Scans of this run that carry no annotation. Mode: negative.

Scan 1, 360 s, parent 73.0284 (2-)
54.130 1
70.559 1
73.028 100
77.947 1

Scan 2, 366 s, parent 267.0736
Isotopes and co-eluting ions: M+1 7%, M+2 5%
65.013 4
92.024 2
106.040 1
108.019 5
133.027 1
134.035 13
150.017 3
151.025 24
177.041 3
223.156 1
267.074 100

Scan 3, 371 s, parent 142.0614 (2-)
58.028 1
70.697 1
74.098 1
77.306 1
77.351 1
77.389 1
77.425 1
80.847 1
84.541 1
84.590 1
84.626 1
92.825 1
97.003 1
98.011 28
107.879 1
112.026 4
113.035 33
127.014 6
133.356 1
142.061 100
155.548 1

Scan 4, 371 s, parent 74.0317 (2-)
74.032 100
80.245 1
83.783 1

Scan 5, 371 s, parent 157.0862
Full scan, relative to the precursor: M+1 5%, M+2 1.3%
58.942 1
70.958 1
77.095 1
77.950 1
133.138 1
133.151 1
139.076 1
157.086 100

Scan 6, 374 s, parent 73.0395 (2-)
73.028 100

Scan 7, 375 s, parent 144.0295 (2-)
54.970 3
61.275 4
70.862 3
72.008 17
73.765 3
74.062 4
77.181 4
77.186 4
77.360 4
77.954 5
80.551 3
84.358 4
84.682 3
88.325 5
92.417 4
100.003 100
100.039 4
101.035 4
107.594 4
113.091 4
133.182 6
138.581 4
144.029 19
155.343 7
159.089 4

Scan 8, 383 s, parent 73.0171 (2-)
73.028 100

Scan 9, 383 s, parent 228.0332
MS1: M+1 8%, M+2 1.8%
56.979 3
58.995 6
86.989 8
96.044 7
107.888 3
108.045 3
122.060 23
124.039 8
125.030 5
126.055 14
138.055 24
142.031 2
150.055 94
151.064 13
156.048 62
166.032 3
184.043 100
184.095 2
228.034 24

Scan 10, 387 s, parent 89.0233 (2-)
53.206 2
57.678 1
58.942 2
63.163 1
64.420 2
70.700 2
70.874 2
70.906 2
73.880 3
73.924 2
73.952 2
73.999 2
75.514 2
77.062 2
77.115 2
77.160 2
77.170 2
77.200 2
77.205 2
84.119 2
84.219 2
84.337 2
84.353 2
87.007 2
89.023 100
92.514 2
102.064 2
107.889 1

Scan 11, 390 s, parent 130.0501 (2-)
58.943 2
88.039 100
88.275 2
101.047 2
107.893 2
108.708 2
130.051 13
133.199 2
138.586 2

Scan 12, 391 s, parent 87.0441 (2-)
54.135 1
59.642 1
76.203 1
76.208 2
76.269 2
77.796 1
79.625 2
79.630 1
83.143 1
83.316 1
83.382 1
83.396 1
87.044 100
95.949 1
96.096 1
101.032 1

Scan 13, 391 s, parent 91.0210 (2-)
59.013 3
59.966 13
74.990 100
75.961 6
91.021 16
93.000 75

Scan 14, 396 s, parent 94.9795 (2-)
76.969 100
94.980 45

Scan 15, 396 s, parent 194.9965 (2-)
66.034 2
79.956 13
80.964 79
109.040 6
151.087 2
194.997 100

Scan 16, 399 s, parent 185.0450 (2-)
55.018 9
57.033 2
59.013 16
69.033 1
73.028 2
73.408 1
76.650 1
80.096 1
80.122 1
81.033 2
83.013 5
83.732 1
83.759 1
85.028 17
87.008 7
96.236 1
98.011 4
99.044 21
109.028 1
111.008 22
113.023 17
113.034 4
113.060 1
115.039 2
117.018 1
123.044 11
125.023 38
125.035 10
133.436 1
141.018 5
141.055 5
142.061 34
143.034 12
157.050 1
167.035 34
185.045 100

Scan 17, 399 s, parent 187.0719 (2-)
73.040 18
84.044 5
98.011 2
114.091 1
127.050 1
130.087 60
143.118 52
144.066 6
169.061 1
187.072 100

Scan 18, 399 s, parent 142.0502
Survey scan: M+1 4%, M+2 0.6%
58.944 2
73.991 2
77.956 2
133.068 3
142.050 100

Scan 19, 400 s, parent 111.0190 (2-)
50.509 2
54.135 2
57.786 2
58.944 2
67.945 1
70.852 2
73.801 2
76.740 2
77.955 2
84.124 2
86.376 2
96.238 2
96.244 2
111.019 100

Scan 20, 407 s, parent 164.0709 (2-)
72.008 24
106.028 10
120.045 5
121.051 4
147.044 100
149.034 3
164.071 92

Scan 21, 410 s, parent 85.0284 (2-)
55.018 100
57.033 75
68.015 7
68.106 8
70.877 9
70.928 7
70.946 8
70.963 6
71.013 10
73.787 6
73.923 8
73.977 7
73.997 11
74.001 8
74.015 6
74.019 7
77.129 7
77.142 7
77.169 7
77.219 7
77.228 8
77.233 7
77.248 11
77.253 14
77.258 6
77.279 7
77.292 8
77.954 8
80.724 9
80.757 9
85.028 73
88.262 7
88.407 9
97.248 6

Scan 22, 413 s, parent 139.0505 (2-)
54.135 52
54.504 44
54.905 36
55.652 45
60.720 38
65.270 41
70.707 42
71.146 41
74.094 52
77.347 53
77.352 62
77.357 54
77.796 48
77.956 51
80.798 41
84.451 46
84.542 64
84.636 55
88.521 47
96.239 47
101.979 46
107.606 45
121.801 46
133.358 43
139.050 100
155.538 86

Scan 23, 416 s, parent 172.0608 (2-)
84.044 36
88.039 3
110.060 5
126.055 7
128.071 25
172.061 100

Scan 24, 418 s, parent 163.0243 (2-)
59.013 14
61.028 2
72.992 2
73.028 11
75.008 28
75.044 2
87.008 11
87.044 2
105.018 2
115.039 12
117.018 12
119.049 3
133.050 100
135.029 22
145.050 19
163.024 11

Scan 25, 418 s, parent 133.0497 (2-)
50.273 8
57.033 11
57.724 8
59.013 59
59.819 7
67.793 9
69.033 38
70.438 8
70.700 10
73.028 79
76.566 10
76.652 11
80.125 10
83.555 8
83.782 9
83.812 11
85.028 35
86.367 10
87.353 10
87.758 12
87.763 9
91.689 9
96.232 10
113.023 38
131.034 11
133.050 100

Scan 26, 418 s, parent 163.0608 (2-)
59.013 7
61.028 1
71.013 1
73.028 4
75.008 11
75.044 3
77.084 1
77.104 1
77.115 1
77.121 1
77.125 1
80.589 1
84.272 1
84.285 1
84.290 1
87.007 5
88.259 1
105.019 1
115.039 6
117.018 4
119.049 1
133.050 51
133.150 1
135.029 10
145.050 10
155.313 1
163.061 100

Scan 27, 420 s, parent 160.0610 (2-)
57.033 4
59.013 4
70.029 16
72.044 7
74.024 100
88.039 5
98.024 26
98.060 6
116.034 35
160.061 27

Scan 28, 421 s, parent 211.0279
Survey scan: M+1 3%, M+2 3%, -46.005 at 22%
79.956 27
80.964 15
132.995 2
193.018 1
211.028 100

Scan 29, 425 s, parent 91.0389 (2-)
58.005 6
59.013 73
59.966 12
71.013 5
72.992 6
74.990 100
75.961 5
89.024 5
91.039 4
93.000 68

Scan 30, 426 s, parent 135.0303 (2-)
65.013 7
66.008 2
75.007 2
92.024 65
135.030 100

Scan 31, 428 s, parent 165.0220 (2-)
57.033 2
59.012 3
63.961 5
72.008 17
72.992 23
73.011 6
76.969 4
77.005 2
79.956 8
87.008 6
91.039 6
101.023 40
114.985 4
119.049 5
121.065 6
147.044 5
148.048 100
149.009 4
149.999 18
165.022 57

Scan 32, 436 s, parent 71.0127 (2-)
56.204 5
65.324 5
65.339 5
71.013 100
74.030 6
77.115 8
77.215 6
77.262 6
77.268 8
77.274 6
77.280 8
77.452 6
77.950 5
80.741 7
84.454 6
84.468 6

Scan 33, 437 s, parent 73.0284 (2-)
54.131 1
57.991 1
58.940 1
70.701 1
70.714 1
70.731 1
73.028 100
76.952 1
76.958 1
76.992 1
76.998 1
77.016 1
80.456 1
80.481 1
84.157 1
86.373 1
88.059 1

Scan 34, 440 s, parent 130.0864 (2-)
74.154 1
77.324 1
77.415 1
77.436 1
77.449 1
77.762 1
84.630 1
84.636 1
102.420 1
130.087 100
133.397 1

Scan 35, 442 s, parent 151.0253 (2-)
59.013 5
65.997 1
107.049 2
108.019 26
123.044 1
126.030 2
151.026 100

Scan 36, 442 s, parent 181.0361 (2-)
110.035 8
112.050 1
123.006 5
136.034 1
138.030 3
156.041 5
166.013 8
181.036 100

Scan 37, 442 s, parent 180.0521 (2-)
66.009 7
79.016 1
92.012 2
92.024 5
110.035 1
120.007 2
121.038 1
122.023 8
123.007 1
135.030 28
137.046 5
155.266 1
163.026 15
165.029 4
180.053 100

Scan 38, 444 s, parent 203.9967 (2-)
79.956 8
86.368 1
94.029 21
110.024 5
124.039 2
133.053 1
173.986 8
174.097 1
183.349 1
203.997 100

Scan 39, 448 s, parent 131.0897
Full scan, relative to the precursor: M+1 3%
73.954 1
77.947 1
85.065 1
131.090 100

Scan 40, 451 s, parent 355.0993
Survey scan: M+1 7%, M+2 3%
58.028 3
61.987 26
83.013 8
89.023 100
142.050 24
202.072 9
292.104 38

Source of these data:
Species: Homo sapiens
Instrument: Thermo Q Exactive HF hybrid Orbitrap
Sample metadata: clinical group: not peanut allergic (tolerant); material: feces; allergic infant: Tolerant 8 yrs; chromatography: HILIC; SeQuant ZIC-pHILIC (150 x 2.1 mm,5um)
Data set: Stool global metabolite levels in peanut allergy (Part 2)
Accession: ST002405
